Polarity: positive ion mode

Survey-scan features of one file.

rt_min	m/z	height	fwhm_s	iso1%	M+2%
15.91	651.662	2.5e1	5	-	-
15.91	595.624	2.4e1	4	-	-
15.91	702.708	1.8e1	4	-	-
15.91	138.984	1.7e1	9	-	-
15.91	137.973	1.0e1	5	-	-
15.91	602.576	3.8e1	7	-	-
15.91	630.607	3.6e1	9	-	-
15.91	534.511	3.2e1	5	-	-
15.91	301.168	1.4e1	5	-	-
15.91	171.157	1.3e1	9	-	-
15.91	505.471	9.1e0	5	-	-
15.92	508.491	3.4e1	6	-	-
15.92	525.525	2.1e1	5	-	-
15.92	575.540	2.1e1	5	-	-
15.92	927.280	1.5e1	5	-	-
15.92	585.516	1.4e1	4	-	-
15.92	734.750	9.1e0	5	-	-
15.92	114.018	7.6e0	3	-	-
15.93	662.682	3.2e1	4	-	-
15.93	676.689	3.2e1	8	-	-
15.93	690.691	2.9e1	3	-	-
15.93	654.612	2.0e1	4	-	-
15.93	708.709	2.0e1	4	-	-
15.93	138.980	1.7e1	4	-	-
15.93	113.968	1.2e1	10	-	-
15.93	136.027	1.1e1	3	-	-
15.93	102.100	9.1e0	4	-	-
15.94	588.555	3.4e1	3	-	-
15.94	614.575	3.0e1	4	-	-
15.94	657.626	1.2e1	7	-	-
15.94	756.748	1.0e1	3	-	-
15.94	112.121	3.9e0	4	-	-
15.95	562.548	4.1e1	3	-	-
15.95	581.602	3.5e1	3	-	-
15.95	512.520	3.0e1	5	-	-
15.96	146.987	3.6e1	8	-	-
15.96	406.350	2.6e1	7	-	-
15.96	586.559	2.2e1	7	-	-
15.96	663.679	1.8e1	7	-	-
15.96	726.693	1.0e1	4	-	-
15.97	650.664	4.1e1	4	-	-
15.97	510.519	3.7e1	6	-	-
15.97	660.659	3.5e1	11	-	-
15.97	609.627	3.0e1	12	-	-
15.97	482.474	2.1e1	5	-	-
15.97	115.970	1.9e1	11	-	-
15.97	675.676	1.8e1	5	-	-
15.97	282.916	5.1e0	5	-	-
15.97	553.557	3.0e1	7	-	-
15.98	648.649	4.2e1	7	-	-
15.98	670.644	1.8e1	4	-	-
15.98	699.626	1.4e1	5	-	-
15.98	721.651	1.4e1	5	-	-
15.98	698.653	1.0e1	4	-	-
15.98	154.978	8.1e0	5	-	-
15.99	540.554	3.8e1	4	-	-
15.99	664.683	3.6e1	3	-	-
15.99	145.958	2.0e1	7	-	-
15.99	544.501	2.0e1	5	-	-
15.99	641.595	1.3e1	4	-	-
15.99	519.465	1.1e1	8	-	-
15.99	466.428	7.9e0	4	-	-
16.00	631.605	2.8e1	6	-	-
16.00	508.501	2.6e1	6	-	-
16.00	113.020	2.4e1	10	-	-
16.00	637.648	2.4e1	4	-	-
16.00	575.531	2.2e1	4	-	-
16.00	525.541	2.0e1	5	-	-
16.01	591.574	3.9e1	12	-	-
16.01	367.303	1.0e1	5	-	-
16.02	111.527	3.4e1	7	-	-
16.02	498.524	2.3e1	5	-	-
16.02	546.507	2.0e1	7	-	-
16.02	136.027	1.6e1	5	-	-
16.02	591.583	3.0e1	10	-	-
16.02	555.582	2.8e1	4	-	-
16.02	677.674	1.9e1	6	-	-
16.02	101.512	1.2e1	12	-	-
16.03	632.614	4.2e1	7	-	-
16.03	603.574	2.5e1	5	-	-
16.03	273.180	2.0e1	8	-	-
16.03	112.520	1.9e1	4	-	-
16.03	124.093	1.1e1	13	-	-
16.04	102.132	3.4e1	20	-	-
16.04	595.598	2.4e1	5	-	-
16.04	665.679	1.9e1	5	-	-
16.04	613.547	1.5e1	4	-	-
16.04	716.234	1.0e1	3	-	-
16.04	225.004	9.1e0	4	-	-
16.05	146.985	4.0e1	8	-	-
16.05	588.556	3.7e1	3	-	-
16.05	574.542	3.4e1	9	-	-
16.05	245.891	1.8e1	7	-	-
16.05	494.489	1.8e1	4	-	-
16.05	284.920	1.7e1	5	-	-
16.06	526.546	3.2e1	5	-	-
16.06	539.542	2.5e1	7	-	-
16.06	511.505	1.7e1	7	-	-
16.06	217.113	1.5e1	3	-	-
16.06	701.664	1.4e1	7	-	-
